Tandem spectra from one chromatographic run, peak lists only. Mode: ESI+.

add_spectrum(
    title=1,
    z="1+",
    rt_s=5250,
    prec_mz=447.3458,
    Mz=[85.0301,99.0381,141.0577,148.9696,287.8657,289.1175,307.1797,387.1987,429.3902,431.0323],
    rel=[31,24,91,12,4,100,44,3,7,12]
)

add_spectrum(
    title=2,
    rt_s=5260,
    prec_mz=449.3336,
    Mz=[85.1098,99.0942,141.1166,142.0409,289.1260,290.1901,291.1404,308.2740,309.2092,364.2986,365.1286,367.1688,375.4131,389.2755,390.1157,391.2658,403.4236,405.2922,413.3807,431.4049,432.4057,433.1497],
    rel=[8,9,25,17,8,25,28,10,17,8,7,16,7,35,7,17,7,9,13,100,11,11]
)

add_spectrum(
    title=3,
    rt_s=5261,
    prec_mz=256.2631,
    Mz=[124.9056,137.1082,154.1044,165.1644,168.1108,186.0278,188.0509,193.2473,196.0900,197.1476,198.1432,199.0865,199.9260,209.1413,210.1278,214.1019,215.0447,220.2005,221.2043,238.1216,239.0972,240.2245],
    rel=[5,5,8,5,4,7,5,4,37,12,12,4,4,5,11,14,5,13,5,100,65,9]
)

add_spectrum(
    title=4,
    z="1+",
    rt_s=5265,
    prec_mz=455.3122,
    Mz=[209.1609,267.2843,273.1505,307.2760,315.2496,323.2933,325.2895,329.1949,337.1453,359.0630,367.2923,370.1720,371.0798,373.1536,381.3062,395.2401,397.1706,411.3988,413.2823,419.4020,437.4204,438.4689],
    rel=[14,13,17,13,41,18,19,28,13,20,21,24,38,80,26,77,48,12,11,17,100,30]
)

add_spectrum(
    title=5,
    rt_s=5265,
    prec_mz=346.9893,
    Mz=[104.9921,109.1008,155.0240,161.0187,162.9987,194.2404,198.9334,209.0813,218.9581,272.1969],
    rel=[100,19,11,17,15,12,11,15,11,12]
)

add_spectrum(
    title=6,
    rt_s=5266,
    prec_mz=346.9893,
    Mz=[175.0929,181.1287,186.9489,189.0668,205.1231,207.1524,227.1367,243.1624,262.1654,263.1725,265.0476,271.2221,276.2887,285.1844,287.0710,289.1098,304.1998,305.0085,317.0562,319.2941,329.2187,330.1208],
    rel=[5,7,13,6,12,10,6,4,7,5,19,5,6,10,22,34,5,8,6,6,100,4]
)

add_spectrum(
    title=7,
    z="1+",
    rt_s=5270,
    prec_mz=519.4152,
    Mz=[253.0981,255.0435,263.2356,377.2487,413.2029,429.1400,431.3842,434.0566,435.0771,437.0635,447.2593,458.6526,459.3166,460.1455,461.3334,473.2914,476.4162,477.3911,483.4876,501.3937,502.3479,510.9073],
    rel=[6,7,6,5,6,5,7,13,8,21,6,9,28,14,31,7,5,10,10,100,23,8]
)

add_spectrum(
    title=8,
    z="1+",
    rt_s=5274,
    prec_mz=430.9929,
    Mz=[98.9840,104.9922,149.0447,208.9535,210.9500,311.2947,312.2969,316.9248,341.0161,342.0182,343.0156,360.0283,361.0271,406.3956],
    rel=[100,44,5,32,12,83,14,3,5,8,16,4,9,3]
)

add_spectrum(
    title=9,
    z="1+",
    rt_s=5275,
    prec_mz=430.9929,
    Mz=[104.9739,208.9561,210.7672,237.0754,259.2643,311.3468,312.3172,318.9304,320.9605,341.1532,342.1726,343.0587,346.0915,349.0305,370.4391,371.1406,373.2647,387.2947,412.3504,413.4095,414.4482,422.3574],
    rel=[7,7,9,17,8,100,17,27,69,7,14,28,7,28,9,19,13,9,19,53,9,7]
)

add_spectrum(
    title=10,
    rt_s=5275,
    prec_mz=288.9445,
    Mz=[104.9922,106.0862,172.9717,174.9148,227.2008,229.0358],
    rel=[100,38,9,7,18,5]
)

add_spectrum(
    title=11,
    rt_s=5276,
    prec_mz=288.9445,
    Mz=[88.0314,104.9423,106.0261,161.1473,205.0757,207.1074,218.1641,225.0722,227.2085,228.1984,229.0421,230.2342,231.1475,243.1458,246.0476,247.0913,261.1765,261.9463,270.2728,271.2340,272.1682,280.2798],
    rel=[25,100,85,5,5,7,4,5,40,17,25,15,29,9,10,5,8,5,11,58,22,6]
)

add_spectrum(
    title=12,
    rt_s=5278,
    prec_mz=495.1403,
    Mz=[259.0651,383.1409,439.2036],
    rel=[100,10,35]
)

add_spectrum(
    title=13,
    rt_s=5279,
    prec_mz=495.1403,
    Mz=[259.0191,383.1865,413.2669,435.2410,437.3370,439.2361,476.4177,477.4297],
    rel=[100,5,7,9,4,76,7,20]
)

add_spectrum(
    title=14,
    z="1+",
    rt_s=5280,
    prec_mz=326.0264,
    Mz=[98.9839,163.0340,174.9921,216.9889,223.9948,224.9791,233.0367,249.9744,266.0055,266.9871,267.0115,267.9926],
    rel=[15,5,3,5,23,56,8,12,14,100,18,6]
)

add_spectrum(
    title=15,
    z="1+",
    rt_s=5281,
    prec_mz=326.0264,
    Mz=[133.0595,137.0247,175.0274,177.0555,183.0180,197.0529,221.2028,239.1827,245.1393,250.9515,253.1867,266.2238,266.9960,267.8506,269.1659,283.2457,284.1906,285.1315,291.2603,308.2791,309.2519,310.2712],
    rel=[10,9,8,4,6,15,4,9,16,44,8,11,100,4,7,4,5,11,5,12,40,5]
)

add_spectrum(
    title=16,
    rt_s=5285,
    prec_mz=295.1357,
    Mz=[123.1145,125.0478,149.1178,179.1004,195.1939,207.0522,208.1041,209.0705,221.1834,225.1149,235.0831,236.0171,237.1489,239.1412,249.2090,251.3134,252.2240,253.2155,259.3052,276.3328,277.2284,278.3015],
    rel=[6,4,5,16,4,31,5,12,9,15,20,8,32,4,11,8,4,12,16,8,100,15]
)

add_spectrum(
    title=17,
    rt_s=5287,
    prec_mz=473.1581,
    Mz=[94.9735,95.0963,103.0750,104.9921,109.9477,116.9684,132.1560,146.9135,152.1967,195.0360,209.0812,227.0396,237.0831,296.9420,320.9659,361.1576,399.2005,417.2191],
    rel=[3,3,8,9,3,6,3,4,3,73,3,5,42,6,4,38,4,100]
)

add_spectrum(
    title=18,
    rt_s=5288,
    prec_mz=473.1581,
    Mz=[194.9447,237.0039,290.9843,341.2294,384.3419,388.0939,389.0183,391.0434,399.2859,411.4684,413.2305,414.4373,415.3555,417.2551,429.2411,437.2892,454.3997,455.3171,456.2514],
    rel=[7,100,3,3,4,4,4,8,5,4,11,4,10,76,6,4,9,23,8]
)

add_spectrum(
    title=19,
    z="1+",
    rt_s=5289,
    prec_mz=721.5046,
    Mz=[177.8315,184.0734,185.0772,187.9881,207.2409,215.2611,281.7682,283.2005,289.3584,329.2481,400.9994,413.7922,465.2165,488.2639,514.2960,542.0519,659.5040],
    rel=[4,100,5,5,5,5,5,6,5,5,8,4,6,4,5,5,6]
)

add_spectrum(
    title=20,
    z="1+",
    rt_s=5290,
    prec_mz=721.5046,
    Mz=[184.0711,465.4416,469.4683,477.4427,591.4601,597.5063,603.3209,623.5682,636.3818,639.1830,639.9624,658.8358,659.7086,660.6232,661.5396,662.6871,663.4297,664.3585,685.5756,702.6487,703.5412,704.6880],
    rel=[46,15,14,15,14,26,14,13,34,18,15,14,14,30,76,31,53,20,19,51,100,38]
)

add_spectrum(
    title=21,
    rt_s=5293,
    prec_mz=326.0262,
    Mz=[151.1561,193.1349,194.0121,224.0654,233.1998,237.1544,241.0553,244.0079,252.1689,265.0712,265.9650,267.0771,268.1847,280.2236,283.2025,284.1537,289.2766,290.2552,291.2836,307.2119,308.2822,309.2135],
    rel=[5,6,6,5,5,6,4,5,5,23,100,41,9,5,4,7,7,5,5,52,60,13]
)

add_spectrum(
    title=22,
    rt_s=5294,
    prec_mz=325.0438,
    Mz=[137.0467,164.9289,179.0370,181.0776,193.1990,209.2352,237.1864,243.0789,251.2341,263.2387,264.3136,265.0609,266.1017,267.1706,268.1955,279.2052,283.1602,284.1733,289.3378,306.2401,307.2129,308.2432],
    rel=[6,5,7,11,9,8,8,16,12,7,11,94,25,24,7,15,14,4,16,25,100,10]
)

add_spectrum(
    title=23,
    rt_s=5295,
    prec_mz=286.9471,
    Mz=[104.8740,146.9756,171.1164,177.1229,204.9727,213.1727,226.2758,227.1653,228.8807,241.1125,243.0731,244.2648,245.0550,251.2178,252.1998,258.1424,259.2045,268.1868,269.1341],
    rel=[100,3,4,10,13,4,11,21,23,9,5,4,10,4,4,3,5,16,33]
)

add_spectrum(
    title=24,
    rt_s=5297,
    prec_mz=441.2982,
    Mz=[179.0437,185.1039,251.1833,259.1276,269.1652,283.1964,301.2540,309.1466,311.1974,315.2741,339.2187,353.2000,356.1292,357.0990,359.1427,367.2812,381.1563,382.3621,383.2525,405.2704,423.3171,424.2835],
    rel=[7,10,10,14,7,10,9,42,9,26,8,13,8,16,25,21,61,7,36,11,100,27]
)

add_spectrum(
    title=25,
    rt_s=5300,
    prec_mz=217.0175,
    Mz=[111.0846,115.0787,128.9942,135.1000,147.1811,155.0388,157.0416,157.9795,161.0631,173.1153,173.8903,174.9666,176.1412,180.9980,198.2160,199.2262],
    rel=[4,8,4,4,5,31,100,10,5,46,7,10,3,5,5,27]
)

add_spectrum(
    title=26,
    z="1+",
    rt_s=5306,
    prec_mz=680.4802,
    Mz=[517.3850,521.3243,563.4686,575.7273,592.3714,593.7637,595.4099,598.0899,599.1018,603.5434,619.8253,620.6046,621.7869,622.5407,623.3385,624.4576,637.2424,638.5642,644.6044,645.5019,662.5269,663.5070],
    rel=[12,8,8,8,9,9,35,14,8,8,9,33,25,19,14,36,9,10,18,10,100,69]
)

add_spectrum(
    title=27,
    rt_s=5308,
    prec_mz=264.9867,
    Mz=[94.9899,96.9988,109.1008,123.0603,134.9624,137.1330,151.0864,153.0791,163.1626,165.1681,177.1444,191.0330,193.0825,204.0593,205.0777,207.1313,219.1849,223.0652,229.2390,246.0879,247.1806,248.0507],
    rel=[6,7,5,6,5,10,7,5,7,7,6,5,6,5,11,8,5,6,6,17,100,5]
)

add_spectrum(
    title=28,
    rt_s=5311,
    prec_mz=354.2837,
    Mz=[103.0190,175.0148,267.0848,296.1626,318.3330,336.2849,337.2552],
    rel=[100,54,4,3,4,24,24]
)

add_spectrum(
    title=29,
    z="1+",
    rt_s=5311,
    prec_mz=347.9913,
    Mz=[95.0846,104.9922,109.1004,115.8593,116.0798,121.1016,122.9616,123.0797,142.9394,173.0367,179.1047,184.9857,189.2047,203.1050,236.8161,288.9824,291.1571,297.3306,331.1837,331.2546,332.0284,339.3558],
    rel=[29,93,25,19,15,21,16,28,23,18,20,100,17,18,16,70,25,19,28,25,18,16]
)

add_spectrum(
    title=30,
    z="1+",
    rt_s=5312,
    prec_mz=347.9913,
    Mz=[123.0191,185.1065,186.9711,195.1852,233.2506,261.2455,267.0065,273.2318,277.2207,289.1494,290.1449,291.1913,302.3582,303.2472,305.3381,307.1136,313.3695,330.2578,331.2394,332.2835,340.0988,341.1131],
    rel=[5,6,5,6,5,15,19,8,9,28,4,17,6,6,9,9,7,11,100,6,5,4]
)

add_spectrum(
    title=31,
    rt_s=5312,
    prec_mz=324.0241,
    Mz=[222.9768,239.0004,264.0034,264.9872],
    rel=[39,7,42,100]
)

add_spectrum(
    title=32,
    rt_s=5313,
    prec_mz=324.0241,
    Mz=[165.2148,178.9423,180.0788,209.0687,223.1190,235.1581,239.0530,261.2822,262.2326,263.1758,264.1173,265.0772,266.0501,267.1431,268.2043,277.1970,281.2049,282.1909,289.2414,305.2161,306.2155,307.2168],
    rel=[7,15,13,9,7,9,24,7,9,22,50,36,12,13,7,8,12,11,7,73,100,37]
)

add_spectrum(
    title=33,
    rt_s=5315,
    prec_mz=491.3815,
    Mz=[221.1815,270.3358,297.2969,327.2712,403.3748,404.3790,407.3588,409.0756,410.0302,413.8264,429.3312,431.3266,432.3135,433.3555,447.5005,449.3336,450.3026,455.4665,456.4668,473.4720,474.4632,483.2582],
    rel=[7,6,5,8,13,5,5,41,7,6,13,40,11,23,8,10,6,11,6,100,21,9]
)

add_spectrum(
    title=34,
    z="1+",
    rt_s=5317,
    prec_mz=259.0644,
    Mz=[121.0098,156.8351,161.2069,175.8794,177.0046,179.1707,185.0696,186.0925,187.0761,194.8972,198.1762,199.0060,201.1382,203.1449,213.0667,215.0312,215.9828,216.9442,231.2427,240.0892,241.0948,242.0599],
    rel=[4,36,4,4,10,5,8,5,5,3,6,37,13,6,7,9,11,100,8,21,65,14]
)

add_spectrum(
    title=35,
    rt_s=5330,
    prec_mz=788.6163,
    Mz=[183.9972,531.5306,545.5495,552.7388,603.6505,615.5178,643.8124,647.7773,703.0333,703.9849,706.3756,707.2443,715.1161,728.6201,729.6608,730.9065,744.8528,752.1758,752.9967,769.8603,770.7908,771.5908],
    rel=[100,8,10,31,20,6,8,11,19,9,8,8,6,28,26,22,6,6,7,12,52,19]
)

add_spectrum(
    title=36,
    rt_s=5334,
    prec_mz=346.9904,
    Mz=[104.9923,134.9079,135.1172,216.0165,286.9865],
    rel=[100,12,17,13,13]
)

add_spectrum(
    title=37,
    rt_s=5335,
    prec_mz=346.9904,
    Mz=[135.0854,149.0333,187.0017,203.0681,205.2151,221.1723,259.1463,262.1422,264.9485,275.2100,285.3360,286.2242,287.2332,289.1667,290.2751,304.9316,317.2921,320.0595,328.3238,329.2129,330.2545,338.4096],
    rel=[8,7,20,8,14,10,9,21,15,10,9,7,29,14,7,24,7,9,15,100,18,8]
)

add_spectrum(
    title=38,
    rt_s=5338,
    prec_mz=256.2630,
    Mz=[88.0434,124.0729,137.1107,141.9922,178.1799,182.1123,188.0549,196.0876,197.0673,198.0134,199.2073,210.2062,211.0910,212.1096,213.0541,214.1549,214.9669,220.1250,221.2445,227.1981,238.1339,239.1701],
    rel=[5,5,10,5,3,3,4,30,14,4,4,8,6,6,6,24,8,11,5,3,100,58]
)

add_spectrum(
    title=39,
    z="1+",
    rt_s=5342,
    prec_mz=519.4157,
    Mz=[103.0300,104.9923,109.1018,133.0861,178.0495,181.9099,185.8484,195.0996,243.7749,262.8407,414.4780,435.8837],
    rel=[83,92,88,77,63,70,66,100,76,81,62,66]
)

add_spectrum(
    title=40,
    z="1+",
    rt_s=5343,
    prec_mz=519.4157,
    Mz=[239.1064,255.2011,366.1291,375.2599,431.2574,433.4596,434.2368,435.1345,437.1895,445.1313,451.1429,457.3826,459.1869,460.2460,461.2367,473.5273,475.4705,477.4046,483.4517,487.3155,501.4030,502.3733],
    rel=[5,8,5,5,10,5,10,8,21,11,5,8,45,8,24,8,12,5,11,5,100,22]
)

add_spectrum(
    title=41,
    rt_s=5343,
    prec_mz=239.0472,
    Mz=[116.9680,117.9712,134.9785,138.0005,162.0006,179.0271,180.9951,182.1539,195.0362,196.0397,197.0408],
    rel=[39,19,4,23,11,38,17,6,46,100,36]
)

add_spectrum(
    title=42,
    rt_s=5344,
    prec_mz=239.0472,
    Mz=[132.9647,178.9766,181.0510,182.1116,195.0004,195.9987,196.9919,221.1570,222.1613],
    rel=[5,71,7,10,43,100,39,27,7]
)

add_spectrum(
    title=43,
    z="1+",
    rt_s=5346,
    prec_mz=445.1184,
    Mz=[311.2365,341.0642,371.3213,385.2523,387.2977,427.4680,429.0698,436.8798],
    rel=[4,9,6,7,5,17,100,7]
)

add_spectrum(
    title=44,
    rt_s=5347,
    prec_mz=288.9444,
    Mz=[104.9922,106.0862,172.9721,174.9149,227.2006,229.0349],
    rel=[100,34,11,7,15,4]
)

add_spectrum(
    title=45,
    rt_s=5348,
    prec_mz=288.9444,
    Mz=[88.0908,104.9216,106.0353,107.0948,109.0534,164.0916,189.0803,201.0280,202.8544,206.9007,227.1263,228.1917,229.0689,230.9662,243.2724,245.0027,247.1198,248.1512,253.2284,261.2190,270.2654,271.1585],
    rel=[14,64,100,10,5,6,7,6,5,7,29,8,29,21,8,6,12,5,5,6,14,45]
)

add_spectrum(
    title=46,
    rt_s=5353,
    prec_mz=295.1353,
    Mz=[123.0572,137.1231,149.1538,179.0533,181.2284,207.0173,207.8974,209.0508,221.2018,223.1153,225.0552,233.1973,235.1953,237.0538,239.2297,249.2617,251.1053,253.2151,259.1841,267.2514,277.1932,278.2227],
    rel=[9,6,5,12,4,28,4,8,5,4,14,5,21,32,4,5,6,10,13,4,100,7]
)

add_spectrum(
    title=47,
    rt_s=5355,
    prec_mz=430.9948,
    Mz=[98.9840,104.9922,149.0444,208.9533,210.9504,271.1368,301.7301,311.2947,312.2988,316.9234,318.9219,320.9191,342.0190,343.0153,359.0238,360.0297,361.0256],
    rel=[100,68,4,52,23,3,3,65,14,3,6,8,13,17,3,7,13]
)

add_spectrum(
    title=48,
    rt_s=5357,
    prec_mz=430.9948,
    Mz=[104.9827,209.0062,210.9983,236.9887,283.2197,311.2651,312.3310,318.8714,320.9114,340.9909,342.0107,343.0020,349.0698,369.2704,371.1537,372.2164,373.1976,385.3687,389.2142,412.3355,413.3483,414.2347],
    rel=[11,10,5,19,5,100,33,40,77,13,15,38,39,5,26,6,16,5,6,36,61,12]
)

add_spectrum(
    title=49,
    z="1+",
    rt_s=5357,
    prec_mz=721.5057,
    Mz=[97.1155,162.0242,184.0735,185.0773,259.1650,261.2532,263.9328,321.1200,323.8039,378.8673,400.9957,451.5294,454.2087,549.2989,619.0861],
    rel=[6,6,100,10,7,7,5,7,6,6,11,7,7,8,8]
)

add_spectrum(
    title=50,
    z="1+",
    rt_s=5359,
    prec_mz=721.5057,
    Mz=[184.0754,485.4194,537.5734,557.2156,575.4708,597.6882,636.4715,637.2009,639.4438,640.3137,647.5629,659.4139,661.4391,662.6132,663.5885,664.4360,665.5801,677.8851,684.9553,702.6381,703.6418,704.6320],
    rel=[23,10,13,9,9,12,31,14,23,14,17,9,61,20,28,9,9,11,9,25,100,30]
)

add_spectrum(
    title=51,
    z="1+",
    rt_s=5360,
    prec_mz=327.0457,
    Mz=[98.9840,153.0701,163.0346,174.9920,216.9896,223.9947,224.9790,233.0360,245.1488,249.9744,266.0055,266.9871,267.0115,267.9936],
    rel=[13,3,4,4,5,22,54,7,3,10,13,100,17,6]
)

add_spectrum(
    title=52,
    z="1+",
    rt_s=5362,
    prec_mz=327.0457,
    Mz=[123.0766,133.0420,137.0764,175.0282,183.0645,195.0512,197.0758,239.1618,245.1203,250.9673,253.1946,266.2383,267.0183,269.0038,279.1033,285.2570,291.2882,292.3022,308.3094,309.2668,310.3804,318.2915],
    rel=[4,7,12,8,6,4,15,6,22,51,12,13,100,9,4,12,5,6,15,51,14,6]
)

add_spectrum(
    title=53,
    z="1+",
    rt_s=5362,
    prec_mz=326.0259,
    Mz=[223.9782,224.9791,265.0048,266.0060,266.9896],
    rel=[8,34,3,42,100]
)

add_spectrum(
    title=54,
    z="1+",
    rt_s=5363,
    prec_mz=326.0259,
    Mz=[122.9995,179.2118,182.0664,207.1719,243.9701,251.1431,265.1392,266.0042,267.0530,268.0378,279.2326,280.1265,281.1946,283.1064,284.1866,289.2871,290.1785,291.2294,298.3503,307.2590,308.1814,309.2292],
    rel=[7,9,7,8,6,6,22,100,42,7,6,8,6,7,9,7,7,9,9,52,57,25]
)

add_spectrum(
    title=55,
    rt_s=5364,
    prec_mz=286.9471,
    Mz=[104.9827,119.1148,154.9120,177.0308,187.1551,201.1350,202.0877,205.0143,212.1883,213.1284,222.9480,227.0793,228.0960,228.9745,231.1659,243.1380,244.1848,245.1524,268.2080,269.1941,270.2419],
    rel=[100,3,3,8,4,3,3,19,4,4,4,7,3,11,4,4,6,4,10,30,11]
)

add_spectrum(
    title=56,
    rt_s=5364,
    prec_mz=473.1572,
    Mz=[103.0751,104.9921,116.9680,119.8907,121.1030,195.0361,207.9657,237.0830,249.0621,255.1200,296.9413,320.1456,334.9984,361.1568,399.1917,417.2190],
    rel=[10,13,8,4,3,78,5,43,4,4,9,3,3,36,5,100]
)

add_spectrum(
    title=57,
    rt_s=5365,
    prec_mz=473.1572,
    Mz=[195.1034,237.0166,287.0143,385.2894,387.9570,391.1156,399.1607,412.5052,413.3182,415.2654,417.1759,429.2019,437.3286,454.4329,455.3906,456.3185],
    rel=[10,100,4,4,6,5,5,5,13,10,66,3,3,11,25,5]
)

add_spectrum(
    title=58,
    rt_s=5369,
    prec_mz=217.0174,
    Mz=[59.0173,111.0802,114.0990,155.0428,157.0538,158.0061,159.1696,161.1797,172.9990,174.1325,175.0768,176.0231,180.1990,181.0860,199.0629],
    rel=[6,4,7,42,100,7,3,4,39,4,13,5,4,4,53]
)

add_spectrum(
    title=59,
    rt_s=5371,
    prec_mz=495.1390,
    Mz=[259.0650,383.1410,439.2033],
    rel=[100,9,34]
)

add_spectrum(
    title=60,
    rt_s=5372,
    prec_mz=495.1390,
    Mz=[259.0773,383.2041,410.2797,413.3860,435.3202,437.3054,439.2498,476.4756,477.4683,478.4481],
    rel=[100,4,3,9,11,6,83,8,16,3]
)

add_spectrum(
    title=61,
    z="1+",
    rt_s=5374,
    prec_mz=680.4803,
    Mz=[520.8588,539.2644,560.5730,567.2839,568.3999,594.5134,595.3233,596.2491,598.6319,599.3691,617.8356,619.5485,620.5032,621.4409,622.5209,623.3609,624.5092,644.8583,645.6415,661.9154,662.6473,663.5157],
    rel=[6,8,9,14,7,8,27,6,11,6,6,9,33,25,15,16,43,13,10,17,100,58]
)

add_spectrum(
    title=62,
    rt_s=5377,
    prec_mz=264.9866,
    Mz=[81.0391,95.1085,109.1358,123.0515,135.0897,137.0839,149.0000,151.1418,163.1681,165.1015,177.0918,181.1577,204.0379,205.1010,206.1841,207.0371,219.1787,221.2304,223.0729,229.1981,246.1482,247.1607],
    rel=[5,5,6,5,5,5,5,9,6,5,6,4,4,10,7,6,9,4,9,4,19,100]
)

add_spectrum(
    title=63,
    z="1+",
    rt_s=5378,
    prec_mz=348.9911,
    Mz=[166.9855,179.1549,187.0580,191.0994,193.1298,211.1628,237.2432,247.1758,250.2728,261.2215,267.0106,289.2272,290.2044,291.2258,303.3138,305.1268,307.1696,313.3269,319.3021,330.3505,331.3026,332.3060],
    rel=[6,10,7,6,5,5,6,5,4,15,26,18,7,22,6,10,6,9,4,11,100,5]
)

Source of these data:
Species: Homo sapiens
MS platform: LTQ Orbitrap Velos
Time: 12 hours
Treatment: MERS-CoV expressing RFP infection
Method: lipidomics, positive mode
Material: Calu-3 2B4 cells
Project: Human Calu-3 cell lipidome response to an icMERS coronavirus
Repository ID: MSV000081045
